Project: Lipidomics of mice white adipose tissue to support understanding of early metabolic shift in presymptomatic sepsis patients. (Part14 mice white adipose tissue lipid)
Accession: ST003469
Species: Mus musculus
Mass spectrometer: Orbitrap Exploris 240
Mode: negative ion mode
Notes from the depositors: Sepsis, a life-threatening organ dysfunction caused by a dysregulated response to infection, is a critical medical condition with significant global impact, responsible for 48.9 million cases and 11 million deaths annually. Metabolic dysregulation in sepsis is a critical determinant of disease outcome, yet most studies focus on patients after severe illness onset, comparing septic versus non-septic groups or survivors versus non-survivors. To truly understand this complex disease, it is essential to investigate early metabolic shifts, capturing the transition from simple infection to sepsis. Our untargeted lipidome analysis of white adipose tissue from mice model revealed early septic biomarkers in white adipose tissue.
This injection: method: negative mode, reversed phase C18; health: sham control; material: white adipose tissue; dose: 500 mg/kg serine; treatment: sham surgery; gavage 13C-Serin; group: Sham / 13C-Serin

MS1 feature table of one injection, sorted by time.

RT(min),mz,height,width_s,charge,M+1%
6.61,523.081,1.1e6,7,-,-
6.61,826.100,1.1e6,6,-,-
6.61,758.534,9.4e5,10,1,72
6.61,843.148,9.1e5,6,-,-
6.61,734.533,8.9e5,18,-,-
6.61,842.146,8.8e5,6,-,-
6.61,808.549,6.9e5,17,-,-
6.61,611.132,6.4e5,9,-,-
6.61,754.177,5.0e5,6,-,-
6.61,662.109,4.6e5,8,-,-
6.61,768.189,3.4e5,8,-,-
6.62,203.074,7.8e5,7,-,-
6.62,783.098,6.8e5,6,1,72
6.62,838.559,3.5e5,9,-,-
6.62,686.477,3.3e5,5,-,-
6.62,1423.261,3.1e5,6,-,-
6.63,732.518,7.0e5,6,1,50
6.63,1007.148,5.0e5,4,1,70
6.63,201.071,3.7e5,9,-,-
6.63,852.506,3.5e5,5,-,-
6.64,740.547,1.4e6,9,1,51
6.64,868.531,1.3e6,8,1,55
6.64,567.089,8.1e5,7,-,-
6.64,594.042,7.0e5,4,-,-
6.64,612.134,5.8e5,6,-,-
6.64,898.153,5.0e5,5,-,-
6.64,524.080,5.0e5,6,-,-
6.64,998.490,4.4e5,5,-,-
6.64,227.492,3.9e5,6,-,-
6.64,809.551,2.7e5,4,-,-
6.64,978.132,2.4e5,4,-,-
6.65,805.105,1.1e6,5,1,37
6.65,851.111,4.2e5,3,-,-
6.65,820.548,3.3e5,6,-,-
6.66,930.503,7.6e5,7,1,59
6.66,849.113,4.4e5,6,-,-
6.67,817.534,4.0e5,7,-,-
6.67,936.518,3.1e5,5,-,-
6.68,878.215,1.1e6,18,-,-
6.68,790.515,6.3e5,6,1,47
6.68,680.472,5.9e5,5,1,41
6.68,880.213,5.0e5,20,-,-
6.68,590.197,3.1e5,7,-,-
6.68,239.903,3.1e5,35,-,-
6.69,788.545,7.6e5,23,1,48
6.69,590.333,5.9e5,8,-,-
6.69,217.865,5.2e5,9,-,-
6.69,629.474,4.3e5,5,-,-
6.69,602.455,4.2e5,5,1,40
6.69,612.485,3.0e5,5,-,-
6.69,563.334,2.4e5,7,-,-
6.69,592.194,2.3e5,9,-,-
6.70,712.453,5.2e5,6,1,38
6.70,229.920,3.4e5,10,-,-
6.70,544.194,2.8e5,8,-,-
6.70,931.678,2.8e5,7,1,64
6.70,774.423,2.7e5,6,1,45
6.72,550.183,1.5e6,8,1,34
6.72,249.978,1.2e6,9,1,9
6.72,239.949,1.0e6,8,-,-
6.72,235.926,1.0e6,9,-,-
6.72,225.897,9.9e5,9,-,-
6.72,215.868,7.9e5,10,-,-
6.72,566.247,7.8e5,5,1,29
6.72,531.350,7.1e5,5,1,36
6.72,953.121,6.0e5,7,1,86
6.72,514.275,5.3e5,6,1,37
6.72,560.212,4.7e5,7,-,-
6.72,486.280,4.7e5,5,1,37
6.72,530.269,4.6e5,4,1,35
6.72,620.282,4.4e5,6,1,38
6.72,227.894,4.0e5,7,-,-
6.72,241.946,3.5e5,8,-,-
6.72,485.273,3.3e5,4,-,-
6.72,806.440,2.8e5,6,1,47
6.72,554.222,2.6e5,6,-,-
6.72,575.357,2.5e5,5,1,30
6.72,842.412,2.5e5,6,1,45
6.72,242.943,2.4e5,8,-,-
6.72,545.346,2.4e5,6,1,29
6.72,288.936,2.3e5,8,-,-
6.72,685.378,2.3e5,7,1,48
6.72,530.353,2.2e5,4,-,-
6.73,421.226,1.4e6,7,1,23
6.73,221.025,1.3e6,10,1,8
6.73,596.489,9.7e5,7,1,39
6.73,609.258,4.3e5,6,-,-
6.73,569.195,2.7e5,7,1,41
6.73,205.988,2.7e5,7,-,-
6.73,967.174,2.5e5,7,-,-
6.73,778.444,2.4e5,8,-,-
6.73,969.171,2.2e5,9,1,69
6.73,387.097,2.1e5,16,-,-
6.74,586.461,1.4e6,5,1,41
6.74,311.169,1.1e6,6,1,20
6.74,325.184,1.0e6,7,1,21
6.74,613.480,9.7e5,6,1,42
6.74,339.200,5.8e5,7,1,23
6.74,297.153,5.0e5,7,1,19
6.74,599.228,4.0e5,7,-,-
6.74,265.148,3.1e5,6,-,-
6.74,291.200,2.8e5,6,-,-
6.74,550.484,2.5e5,6,1,40
6.74,309.174,2.4e5,5,-,-
6.74,887.670,2.2e5,5,1,64
6.74,240.059,2.1e5,20,-,-
6.74,695.406,2.0e5,8,-,-
6.75,277.184,3.1e5,6,-,-
6.76,664.477,1.1e6,9,1,42
6.76,314.078,2.5e5,17,-,-
6.76,779.454,2.0e5,7,-,-
6.77,762.469,1.4e6,7,1,44
6.77,885.549,1.2e6,7,1,63
6.77,824.439,9.1e5,7,1,49
6.77,856.455,7.8e5,6,1,51
6.77,828.461,5.2e5,5,1,50
6.77,892.426,4.9e5,7,1,56
6.77,839.406,3.4e5,6,-,-
6.77,737.536,3.0e5,8,1,50
6.77,512.167,2.9e5,32,1,28
6.77,954.398,2.5e5,7,1,51
6.77,960.414,2.0e5,4,1,48
6.78,840.412,3.0e5,7,1,46
6.79,877.523,3.3e5,8,1,54
6.79,1397.048,2.6e5,6,1,100
6.79,1389.969,2.4e5,6,1,91
6.80,712.491,3.5e5,9,1,54
6.80,636.263,2.4e5,6,1,42
6.80,881.211,2.4e5,18,-,-
6.81,815.553,6.3e5,7,1,39
6.81,627.369,2.5e5,8,-,-
6.81,676.476,2.0e5,4,1,32
6.86,758.534,1.4e6,14,1,47
6.88,738.507,3.9e5,8,1,46
6.88,934.521,1.9e5,9,1,87
6.89,980.517,9.0e5,9,1,61
6.89,840.531,5.6e5,9,1,57
6.89,986.534,3.3e5,9,1,64
6.89,849.110,2.4e5,8,1,74
6.89,1110.476,2.0e5,9,1,49
6.90,760.550,4.8e5,24,-,-
6.90,371.066,4.5e5,12,1,29
6.90,810.564,3.5e5,21,-,-
6.91,1048.504,3.5e5,8,1,58
6.91,976.131,3.1e5,11,-,-
6.91,902.522,2.6e5,9,1,62
6.91,867.550,2.4e5,10,-,-
6.91,1041.486,2.1e5,9,1,81
6.92,762.508,4.5e5,9,1,55
6.92,801.126,4.3e5,9,1,70
6.92,1007.148,2.9e5,9,1,82
6.92,875.144,2.5e5,8,1,79
6.92,814.560,2.2e5,13,-,-
6.92,1038.079,2.0e5,9,1,80
6.93,493.242,3.9e5,78,-,-
6.93,770.512,2.4e5,9,1,57
6.93,929.132,1.9e5,8,1,75
6.96,818.516,2.2e5,8,1,53
6.97,746.511,2.8e5,8,1,53
6.98,732.496,6.3e5,9,1,48
6.99,210.950,7.0e5,30,-,-
6.99,256.955,6.2e5,27,-,-
6.99,808.549,3.9e5,16,-,-
6.99,944.563,3.4e5,12,-,-
6.99,299.002,2.6e5,29,-,-
6.99,970.173,2.1e5,14,-,-
7.01,1006.534,1.9e5,12,1,59
7.02,885.549,5.2e5,10,1,51
7.02,967.174,4.4e5,14,-,-
7.04,877.125,5.5e5,18,1,77
7.04,221.842,4.2e5,14,-,-
7.04,788.485,1.9e5,11,1,53
7.05,782.637,1.3e6,8,1,46
7.05,968.175,3.6e5,14,1,91
7.05,664.333,2.0e5,7,1,43
7.07,242.943,1.9e5,16,-,-
7.08,219.845,6.4e5,14,-,-
7.08,205.840,3.0e5,16,-,-
7.09,229.874,2.6e5,18,-,-
7.09,502.138,2.6e5,16,1,30
7.09,761.554,2.1e5,24,1,29
7.10,229.921,2.2e5,16,-,-
7.10,261.892,1.9e5,14,-,-
7.11,746.538,3.8e5,8,1,39
7.11,207.837,3.1e5,15,-,-
7.13,722.535,1.9e5,7,1,42
7.15,712.492,1.2e6,8,1,50
7.15,632.466,3.3e5,10,1,40
7.18,896.089,3.2e5,8,1,75
7.19,898.087,3.9e5,8,1,50
7.20,906.118,1.0e6,8,1,77
7.20,796.549,4.9e5,7,1,48
7.20,977.133,2.2e5,12,-,-
7.20,931.200,2.0e5,7,1,74
7.21,644.466,1.5e6,8,1,38
7.21,887.193,1.5e6,7,1,74
7.21,912.518,5.1e5,10,1,54
7.21,720.223,4.0e5,8,1,57
7.21,815.233,2.4e5,7,1,61
7.22,766.515,9.1e5,9,1,49
